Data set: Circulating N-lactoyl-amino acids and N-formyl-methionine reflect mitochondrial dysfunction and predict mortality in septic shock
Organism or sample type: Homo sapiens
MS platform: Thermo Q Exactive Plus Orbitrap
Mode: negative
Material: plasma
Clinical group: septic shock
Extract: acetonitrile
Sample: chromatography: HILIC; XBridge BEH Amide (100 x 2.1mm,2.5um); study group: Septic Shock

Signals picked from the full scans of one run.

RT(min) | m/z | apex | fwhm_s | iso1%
1.55 | 169.123 | 2.5e6 | 7 | 10
1.55 | 762.508 | 1.7e6 | 5 | 46
1.55 | 766.539 | 1.5e6 | 5 | 59
1.55 | 738.509 | 1.3e6 | 5 | 44
1.55 | 799.561 | 1.1e6 | 8 | 45
1.55 | 844.607 | 1.1e6 | 8 | 50
1.55 | 764.523 | 9.9e5 | 5 | 46
1.55 | 595.495 | 8.9e5 | 9 | 41
1.55 | 149.048 | 8.8e5 | 7 | -
1.57 | 157.123 | 5.2e6 | 5 | 10
1.59 | 138.028 | 5.7e6 | 3 | 9
1.59 | 148.041 | 3.4e6 | 6 | 8
1.59 | 324.084 | 2.7e6 | 3 | -
1.59 | 185.118 | 1.3e6 | 5 | 12
1.59 | 213.150 | 1.3e6 | 6 | 13
1.59 | 85.005 | 1.2e6 | 9 | -
1.59 | 167.035 | 1.1e6 | 5 | -
1.59 | 143.071 | 1.0e6 | 5 | -
1.61 | 186.052 | 1.1e8 | 6 | 6
1.61 | 246.073 | 8.1e7 | 6 | 9
1.61 | 112.015 | 6.7e7 | 6 | 4
1.61 | 168.042 | 2.4e7 | 6 | 7
1.61 | 165.092 | 1.5e7 | 5 | 10
1.61 | 229.058 | 1.3e7 | 5 | 4
1.61 | 142.026 | 1.3e7 | 6 | 5
1.61 | 123.020 | 1.1e7 | 6 | 6
1.61 | 138.031 | 1.1e7 | 5 | 5
1.61 | 222.029 | 9.9e6 | 5 | 6
1.61 | 155.046 | 6.9e6 | 6 | 6
1.61 | 156.042 | 6.7e6 | 6 | 6
1.61 | 143.108 | 6.5e6 | 6 | 9
1.61 | 95.025 | 4.3e6 | 5 | 6
1.61 | 232.058 | 4.2e6 | 7 | 7
1.61 | 82.954 | 2.8e6 | 6 | -
1.61 | 151.040 | 2.4e6 | 5 | -
1.61 | 352.152 | 2.1e6 | 3 | 18
1.61 | 360.103 | 1.9e6 | 5 | 12
1.61 | 107.050 | 1.7e6 | 3 | -
1.61 | 187.134 | 1.5e6 | 7 | 12
1.61 | 96.021 | 1.4e6 | 5 | -
